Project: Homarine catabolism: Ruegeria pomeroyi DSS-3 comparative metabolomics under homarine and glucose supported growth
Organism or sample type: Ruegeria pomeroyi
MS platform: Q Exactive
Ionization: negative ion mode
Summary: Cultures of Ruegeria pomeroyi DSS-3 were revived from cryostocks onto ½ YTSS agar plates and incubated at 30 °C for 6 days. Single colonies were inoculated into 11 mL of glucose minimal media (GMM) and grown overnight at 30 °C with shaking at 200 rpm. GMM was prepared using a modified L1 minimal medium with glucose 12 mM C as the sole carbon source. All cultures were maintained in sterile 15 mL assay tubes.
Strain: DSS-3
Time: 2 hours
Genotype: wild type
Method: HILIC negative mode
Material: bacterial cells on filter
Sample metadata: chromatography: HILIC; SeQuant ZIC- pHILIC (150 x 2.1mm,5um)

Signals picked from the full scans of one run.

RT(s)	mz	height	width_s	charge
665	173.045	1.3e5	16	-
666	207.036	1.2e5	16	-
666	362.991	5.8e4	15	-
666	273.008	5.7e4	13	-
666	88.039	2.8e5	11	-
666	133.059	4.1e4	5	-
666	116.034	3.3e4	5	-
667	357.077	4.4e4	10	-
668	145.051	3.3e5	5	-
668	91.058	3.1e5	10	-
668	65.013	3.0e5	6	-
668	92.024	2.8e5	5	-
668	68.013	2.7e5	9	-
668	134.035	2.3e5	6	-
668	136.051	2.2e5	4	-
668	150.066	1.9e5	7	-
668	107.043	1.6e5	4	-
668	66.008	1.5e5	8	-
668	138.066	1.2e5	8	-
668	107.024	1.2e5	5	-
668	341.009	9.9e4	16	-
668	97.039	9.3e4	23	-
668	172.062	7.4e4	12	-
668	108.055	7.0e4	26	-
668	84.019	5.9e4	6	-
668	110.043	5.0e4	18	-
668	173.082	4.9e4	8	-
668	67.029	4.9e4	7	-
668	107.037	4.2e4	18	-
668	227.201	4.2e4	23	-
668	128.009	4.0e4	13	-
668	94.029	3.9e4	21	-
668	225.089	3.3e4	10	-
669	378.994	7.1e4	14	-
669	183.017	5.2e4	14	-
669	123.019	3.7e4	10	-
670	335.095	9.8e4	13	-
670	229.044	6.2e4	16	-
670	61.026	4.9e4	26	-
670	201.019	4.6e4	8	-
670	171.138	4.5e4	11	-
670	283.630	3.7e4	26	-
671	146.058	1.0e5	8	-
671	72.992	6.3e4	19	-
671	61.027	5.0e4	6	-
671	335.083	4.6e4	8	-
672	481.164	7.7e4	8	-
672	291.131	7.7e4	6	-
672	101.071	6.5e4	10	-
673	519.092	6.2e4	8	-
673	113.034	6.2e4	25	-
673	347.059	5.1e4	9	-
673	138.019	5.0e4	9	-
673	429.018	4.9e4	16	-
675	397.004	2.4e5	13	1
675	131.045	9.7e4	12	-
675	137.035	7.0e4	45	-
675	152.046	6.3e4	13	-
675	808.170	4.3e4	8	-
675	108.995	4.2e4	14	-
675	283.637	3.5e4	15	-
675	165.040	3.3e4	17	-
676	325.125	4.4e4	14	-
677	346.056	3.0e5	16	-
677	115.039	6.9e4	28	-
677	125.899	4.3e4	16	-
677	123.882	3.5e4	13	-
678	121.051	2.2e5	7	-
678	122.035	1.5e5	7	-
678	175.061	1.2e5	19	-
678	146.071	1.2e5	4	-
678	177.077	9.0e4	19	-
678	216.089	7.9e4	6	-
678	133.040	7.6e4	13	-
678	144.056	7.5e4	6	-
678	93.008	7.2e4	30	-
678	373.023	7.0e4	8	-
678	350.044	6.2e4	14	-
678	135.055	5.9e4	12	-
678	225.089	5.1e4	8	-
678	133.059	4.4e4	6	-
679	129.055	5.9e4	59	-
679	234.921	7.3e4	13	-
680	292.891	1.8e5	8	-
680	78.966	1.2e5	49	-
680	161.045	1.1e5	20	-
680	288.909	4.4e4	7	-
680	417.192	4.1e4	9	-
680	132.029	3.5e4	4	-
681	310.902	2.4e5	8	1
681	540.054	2.1e5	15	-
681	156.943	1.2e5	13	-
681	235.953	1.1e5	82	-
681	108.019	1.1e5	30	-
681	134.071	7.2e4	39	-
681	84.019	7.2e4	8	-
681	165.077	6.3e4	9	-
681	140.045	4.0e4	9	-
681	293.891	3.3e4	4	-
682	149.046	7.5e4	13	-
